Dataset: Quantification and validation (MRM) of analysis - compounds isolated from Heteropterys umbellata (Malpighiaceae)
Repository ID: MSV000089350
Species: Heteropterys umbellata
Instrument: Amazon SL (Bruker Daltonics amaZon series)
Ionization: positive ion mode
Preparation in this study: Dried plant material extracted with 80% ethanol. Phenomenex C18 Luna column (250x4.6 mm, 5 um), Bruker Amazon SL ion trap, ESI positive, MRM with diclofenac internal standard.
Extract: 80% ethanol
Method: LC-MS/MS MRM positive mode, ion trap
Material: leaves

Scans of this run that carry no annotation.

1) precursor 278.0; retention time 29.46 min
strong (>30%): 278.0
medium (5-30%): 278.2 276.0

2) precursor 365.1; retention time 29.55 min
strong (>30%): 365.2 363.3 363.2
medium (5-30%): 364.9 362.5

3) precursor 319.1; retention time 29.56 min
strong (>30%): 319.1 317.2

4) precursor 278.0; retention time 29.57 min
strong (>30%): 278.0 276.0
medium (5-30%): 278.2 276.2

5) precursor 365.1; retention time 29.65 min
strong (>30%): 365.2
medium (5-30%): 364.9 363.3 362.5

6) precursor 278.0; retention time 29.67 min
strong (>30%): 278.2 278.0 276.1
medium (5-30%): 276.2

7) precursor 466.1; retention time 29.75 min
strong (>30%): 466.2
medium (5-30%): 463.2

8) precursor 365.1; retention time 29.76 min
strong (>30%): 365.2
medium (5-30%): 363.2

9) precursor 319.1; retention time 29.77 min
strong (>30%): 319.1
medium (5-30%): 317.1

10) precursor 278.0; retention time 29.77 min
strong (>30%): 278.2 277.9 276.1

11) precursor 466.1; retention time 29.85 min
strong (>30%): 466.4 463.2

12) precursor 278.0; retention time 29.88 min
strong (>30%): 278.2 277.9 276.2
medium (5-30%): 278.4

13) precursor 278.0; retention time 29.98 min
strong (>30%): 278.1 276.2
medium (5-30%): 278.4 276.0

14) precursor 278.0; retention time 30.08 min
strong (>30%): 278.1 276.0
medium (5-30%): 277.9 276.2

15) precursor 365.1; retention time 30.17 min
strong (>30%): 365.1
medium (5-30%): 365.4 363.3 363.0

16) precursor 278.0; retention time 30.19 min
strong (>30%): 278.1
medium (5-30%): 276.2

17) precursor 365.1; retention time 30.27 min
strong (>30%): 365.1 363.1
medium (5-30%): 365.4

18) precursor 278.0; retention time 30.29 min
strong (>30%): 278.1
medium (5-30%): 276.1

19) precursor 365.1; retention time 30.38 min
strong (>30%): 365.2 363.1
medium (5-30%): 365.4

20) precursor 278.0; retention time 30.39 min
strong (>30%): 278.1 276.1

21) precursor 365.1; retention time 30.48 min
strong (>30%): 365.2
medium (5-30%): 363.2

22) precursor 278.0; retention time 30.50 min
strong (>30%): 278.2 277.9 276.1
medium (5-30%): 275.8

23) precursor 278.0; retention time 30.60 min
strong (>30%): 278.2 277.9
medium (5-30%): 276.1 275.8

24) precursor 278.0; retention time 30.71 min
strong (>30%): 278.0 276.2

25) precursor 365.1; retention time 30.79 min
strong (>30%): 365.3 363.2

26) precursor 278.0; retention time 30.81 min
strong (>30%): 278.3 278.0 276.2

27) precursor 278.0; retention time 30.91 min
strong (>30%): 278.2
medium (5-30%): 276.2

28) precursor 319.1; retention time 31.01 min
strong (>30%): 319.0 317.1

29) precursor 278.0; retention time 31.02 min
strong (>30%): 278.2
medium (5-30%): 276.2

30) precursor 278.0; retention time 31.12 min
strong (>30%): 278.2 277.9
medium (5-30%): 276.2

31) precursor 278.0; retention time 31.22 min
strong (>30%): 278.2 277.9 276.1

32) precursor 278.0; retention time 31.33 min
strong (>30%): 278.2 276.1

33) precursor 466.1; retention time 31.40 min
strong (>30%): 466.0 463.7

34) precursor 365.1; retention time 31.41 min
strong (>30%): 365.2 363.2 363.0

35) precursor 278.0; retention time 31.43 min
strong (>30%): 278.2 277.9 276.1

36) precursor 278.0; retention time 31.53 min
strong (>30%): 278.2 277.9 276.2
medium (5-30%): 276.0

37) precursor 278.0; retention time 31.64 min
strong (>30%): 278.2 278.1 276.5 276.1

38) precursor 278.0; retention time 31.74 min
strong (>30%): 278.1 276.5 276.1
medium (5-30%): 278.3

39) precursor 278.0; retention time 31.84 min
strong (>30%): 278.2 276.1

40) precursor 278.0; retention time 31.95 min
strong (>30%): 278.2 276.1
weak (<5%): 278.4 276.4

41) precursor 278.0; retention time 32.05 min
strong (>30%): 278.1 276.1
medium (5-30%): 278.3

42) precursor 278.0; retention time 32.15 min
strong (>30%): 278.1 276.1
medium (5-30%): 278.3

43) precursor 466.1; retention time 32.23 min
strong (>30%): 464.4
medium (5-30%): 466.1

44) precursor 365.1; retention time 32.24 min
strong (>30%): 365.2 363.2
medium (5-30%): 365.4

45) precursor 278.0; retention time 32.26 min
strong (>30%): 278.2 278.0 276.1

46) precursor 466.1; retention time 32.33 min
strong (>30%): 464.4

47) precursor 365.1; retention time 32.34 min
strong (>30%): 365.2 363.2

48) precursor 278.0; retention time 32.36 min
strong (>30%): 278.2 278.0 276.1

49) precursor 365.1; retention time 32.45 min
strong (>30%): 365.2
medium (5-30%): 363.2

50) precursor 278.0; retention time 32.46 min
strong (>30%): 278.2 276.1

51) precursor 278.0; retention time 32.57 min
strong (>30%): 278.1
medium (5-30%): 276.1

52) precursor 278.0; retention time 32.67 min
strong (>30%): 278.1 276.2

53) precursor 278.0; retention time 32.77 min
strong (>30%): 278.1 276.1

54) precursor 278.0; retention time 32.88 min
strong (>30%): 278.1 276.0
medium (5-30%): 276.2

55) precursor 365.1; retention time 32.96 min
strong (>30%): 365.2 363.3

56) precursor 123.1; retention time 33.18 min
strong (>30%): 123.3
weak (<5%): 96.0 95.6

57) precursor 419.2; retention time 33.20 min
strong (>30%): 401.1 355.2 349.1 345.1 313.2 287.1 271.0 255.1 197.1 167.3
medium (5-30%): 390.3 193.1 179.0 151.4

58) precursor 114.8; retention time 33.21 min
strong (>30%): 113.3

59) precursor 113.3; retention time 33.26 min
strong (>30%): 85.5 59.9
medium (5-30%): 85.8 67.8

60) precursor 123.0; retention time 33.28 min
strong (>30%): 123.3
weak (<5%): 122.4 121.7
